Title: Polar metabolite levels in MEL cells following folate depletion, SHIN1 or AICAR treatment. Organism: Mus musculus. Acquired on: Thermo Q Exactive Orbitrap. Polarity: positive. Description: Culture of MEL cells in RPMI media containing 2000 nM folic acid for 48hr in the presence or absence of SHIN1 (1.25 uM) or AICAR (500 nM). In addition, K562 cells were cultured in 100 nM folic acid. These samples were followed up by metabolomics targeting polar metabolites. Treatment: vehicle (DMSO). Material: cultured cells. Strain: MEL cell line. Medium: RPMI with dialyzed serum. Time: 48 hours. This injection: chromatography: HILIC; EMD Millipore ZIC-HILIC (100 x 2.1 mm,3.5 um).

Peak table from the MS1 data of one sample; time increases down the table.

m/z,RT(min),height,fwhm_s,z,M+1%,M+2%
377.203,9.16,3.4e5,11,1,20,-
220.075,9.20,1.6e6,14,-,-,-
223.048,9.20,1.1e6,11,-,-,-
130.044,9.20,6.9e5,9,-,-,-
125.071,9.20,5.5e5,14,-,-,-
130.042,9.20,3.7e5,11,-,-,-
191.041,9.20,3.5e5,9,-,-,-
374.131,9.20,3.2e5,11,1,8,-
248.035,9.20,3.2e5,11,-,-,-
147.070,9.23,2.0e6,11,-,-,-
147.084,9.23,1.7e6,9,-,-,-
130.054,9.23,1.0e6,7,-,-,-
154.100,9.23,9.6e5,11,-,-,-
147.068,9.23,6.4e5,16,-,-,-
151.048,9.23,4.8e5,11,-,-,-
235.634,9.23,4.2e5,16,-,-,-
342.073,9.23,3.9e5,13,1,21,-
152.032,9.23,3.6e5,11,-,-,-
189.124,9.23,3.0e5,16,-,-,-
202.119,9.23,2.9e5,41,-,-,-
147.063,9.23,2.7e5,9,-,-,-
279.686,9.23,2.5e5,5,2,29,-
158.154,9.23,2.5e5,34,-,-,-
316.127,9.25,2.4e5,9,-,-,-
171.077,9.27,2.1e6,16,1,7,-
73.790,9.27,1.0e6,7,-,-,-
358.164,9.27,6.8e5,9,1,9,-
95.061,9.27,4.3e5,21,-,-,-
185.033,9.27,3.4e5,11,-,-,-
383.094,9.27,3.2e5,9,-,-,-
394.136,9.27,3.1e5,9,1,5,-
112.087,9.27,2.7e5,18,-,-,-
103.050,9.27,2.5e5,16,-,-,-
253.148,9.27,2.4e5,39,-,-,-
536.112,9.29,4.5e5,13,1,17,5
87.055,9.31,1.9e6,7,-,-,-
147.083,9.31,1.8e6,16,-,-,-
130.045,9.31,1.3e6,11,-,-,-
147.081,9.31,1.1e6,16,-,-,-
428.037,9.31,8.2e5,11,1,13,-
126.022,9.31,7.0e5,14,-,-,-
131.047,9.31,6.1e5,16,-,-,-
147.124,9.31,5.8e5,16,-,-,-
384.549,9.31,5.8e5,10,-,-,-
130.089,9.31,4.6e5,16,-,-,-
147.087,9.31,3.2e5,18,-,-,-
469.071,9.31,2.6e5,15,1,8,-
686.099,9.35,1.7e6,14,1,23,-
220.082,9.35,1.6e6,11,-,-,-
348.140,9.35,1.6e6,13,1,13,-
174.088,9.35,1.0e6,16,-,-,-
73.789,9.35,1.0e6,14,-,-,-
330.095,9.35,9.8e5,11,1,14,-
130.056,9.35,9.6e5,14,-,-,-
524.059,9.35,8.0e5,10,1,20,2
197.092,9.35,7.1e5,34,-,-,-
848.135,9.35,4.1e5,9,-,-,-
199.072,9.35,3.8e5,21,-,-,-
133.055,9.35,3.7e5,11,-,-,-
768.090,9.35,3.1e5,11,-,-,-
73.902,9.35,2.9e5,11,-,-,-
253.059,9.37,2.5e5,13,-,-,-
145.061,9.39,7.0e5,18,-,-,-
361.058,9.39,4.0e5,9,-,-,-
132.077,9.39,3.9e5,14,-,-,-
287.084,9.39,3.9e5,9,-,-,-
281.062,9.39,3.5e5,10,1,5,4
424.571,9.39,3.3e5,8,-,-,-
258.061,9.39,3.2e5,15,-,-,-
111.055,9.39,2.9e5,41,-,-,-
196.057,9.39,2.4e5,14,-,-,-
246.181,9.39,2.3e5,9,-,-,-
88.039,9.42,9.0e5,16,-,-,-
74.024,9.42,8.2e5,14,-,-,-
298.040,9.42,7.4e5,13,1,3,-
141.018,9.42,7.1e5,14,-,-,-
134.058,9.42,7.0e5,14,-,-,-
250.112,9.42,5.8e5,23,-,-,-
157.061,9.42,4.8e5,32,-,-,-
129.018,9.42,3.7e5,11,-,-,-
385.172,9.42,3.6e5,11,-,-,-
265.114,9.42,3.2e5,9,-,-,-
342.042,9.42,2.9e5,9,-,-,-
263.003,9.42,2.8e5,13,-,-,-
389.178,9.44,6.1e5,10,1,12,-
383.039,9.44,2.6e5,11,-,-,-
493.112,9.44,2.5e5,9,1,29,-
268.103,9.46,1.6e6,10,1,10,-
192.051,9.46,9.1e5,32,-,-,-
440.134,9.46,7.9e5,11,1,20,-
177.025,9.46,6.8e5,14,-,-,-
171.017,9.46,5.5e5,11,-,-,-
365.130,9.46,5.3e5,7,-,-,-
194.066,9.46,4.9e5,16,-,-,-
323.145,9.46,4.4e5,10,1,14,-
133.065,9.46,4.0e5,9,-,-,-
176.103,9.46,3.9e5,16,-,-,-
144.982,9.46,3.0e5,46,-,-,-
210.061,9.46,2.9e5,21,-,-,-
205.082,9.46,2.5e5,25,-,-,-
361.183,9.48,1.4e6,13,1,13,-
420.108,9.48,4.5e5,13,-,-,-
304.114,9.48,4.3e5,10,1,6,-
329.062,9.48,4.3e5,13,-,-,-
251.070,9.50,1.9e6,9,1,10,-
473.120,9.50,1.8e6,11,1,19,2
174.040,9.50,8.5e5,37,-,-,-
228.196,9.50,6.3e5,27,-,-,-
255.059,9.50,5.7e5,14,1,18,-
207.061,9.50,3.3e5,16,-,-,-
154.045,9.50,3.1e5,41,-,-,-
344.066,9.50,2.9e5,10,-,-,-
308.020,9.50,2.7e5,10,-,-,-
276.072,9.50,2.6e5,13,-,-,-
139.087,9.50,2.6e5,23,-,-,-
334.125,9.52,5.0e5,13,1,23,-
294.082,9.52,3.7e5,18,-,-,-
116.071,9.54,2.2e6,21,-,-,-
162.076,9.54,2.1e6,14,1,5,-
239.139,9.54,1.8e6,23,1,14,-
180.087,9.54,1.5e6,16,-,-,-
263.088,9.54,1.5e6,9,1,12,-
292.042,9.54,1.4e6,13,1,18,13
203.067,9.54,1.3e6,14,-,-,-
185.092,9.54,1.3e6,14,-,-,-
86.060,9.54,1.2e6,11,-,-,-
188.019,9.54,1.0e6,14,-,-,-
172.061,9.54,1.0e6,11,-,-,-
321.093,9.54,7.3e5,17,1,16,-
87.044,9.54,6.2e5,11,-,-,-
361.086,9.54,6.1e5,13,-,-,-
134.045,9.54,5.8e5,11,-,-,-
306.082,9.54,5.6e5,11,1,15,-
144.066,9.54,5.1e5,16,-,-,-
231.098,9.54,5.0e5,23,-,-,-
249.054,9.54,4.2e5,9,-,-,-
247.093,9.54,4.1e5,16,-,-,-
215.066,9.54,3.9e5,18,-,-,-
112.051,9.54,3.8e5,16,-,-,-
322.125,9.54,3.7e5,8,-,-,-
125.076,9.54,3.6e5,9,-,-,-
159.998,9.54,3.5e5,11,-,-,-
213.048,9.54,3.3e5,11,-,-,-
265.103,9.54,3.3e5,17,-,-,-
203.103,9.54,3.2e5,14,-,-,-
293.098,9.54,3.1e5,13,-,-,-
201.087,9.54,2.9e5,16,-,-,-
212.053,9.54,2.8e5,9,-,-,-
280.114,9.54,2.8e5,8,-,-,-
323.120,9.54,2.7e5,11,-,-,-
373.070,9.54,2.6e5,11,1,13,-
259.093,9.54,2.4e5,13,-,-,-
285.071,9.54,2.4e5,11,-,-,-
122.085,9.54,2.3e5,16,-,-,-
339.104,9.56,1.3e6,11,1,11,-
338.342,9.56,1.3e6,25,1,24,-
278.087,9.56,2.4e5,18,-,-,-
191.067,9.58,1.6e6,16,1,7,-
229.046,9.58,1.3e6,11,-,-,-
190.108,9.58,9.7e5,43,-,-,-
267.098,9.58,7.5e5,10,-,-,-
231.983,9.58,7.3e5,11,-,-,-
276.196,9.58,7.0e5,22,-,-,-
217.082,9.58,6.5e5,16,-,-,-
361.172,9.58,6.1e5,10,1,16,-
219.098,9.58,5.1e5,27,-,-,-
245.077,9.58,4.3e5,18,-,-,-
238.092,9.58,4.2e5,18,-,-,-
279.159,9.58,4.2e5,44,1,20,-
226.180,9.58,3.7e5,23,-,-,-
272.088,9.58,3.6e5,10,-,-,-
305.098,9.58,3.2e5,15,-,-,-
163.072,9.58,2.9e5,23,-,-,-
365.113,9.58,2.8e5,9,-,-,-
173.092,9.58,2.7e5,14,-,-,-
267.119,9.58,2.5e5,15,-,-,-
248.077,9.58,2.4e5,14,-,-,-
259.114,9.59,1.5e6,13,1,16,4
102.055,9.61,2.0e6,14,-,-,-
113.071,9.61,1.1e6,16,-,-,-
203.114,9.61,6.5e5,14,-,-,-
143.082,9.61,3.5e5,16,-,-,-
152.072,9.61,3.1e5,11,-,-,-
167.082,9.61,2.9e5,16,-,-,-
187.072,9.61,2.7e5,18,-,-,-
164.067,9.61,2.6e5,18,-,-,-
248.124,9.61,2.5e5,18,-,-,-
175.035,9.61,2.4e5,9,-,-,-
290.098,9.63,3.2e5,14,-,-,-
177.087,9.65,1.1e6,34,-,-,-
229.082,9.65,6.1e5,11,-,-,-
273.108,9.65,6.0e5,9,-,-,-
308.076,9.65,4.7e5,9,-,-,-
150.076,9.65,4.4e5,16,-,-,-
333.177,9.65,4.3e5,13,1,17,-
157.170,9.65,3.6e5,27,-,-,-
352.055,9.65,3.4e5,14,1,8,-
391.194,9.65,3.1e5,10,-,-,-
76.022,9.65,2.7e5,9,-,-,-
168.069,9.65,2.6e5,37,-,-,-
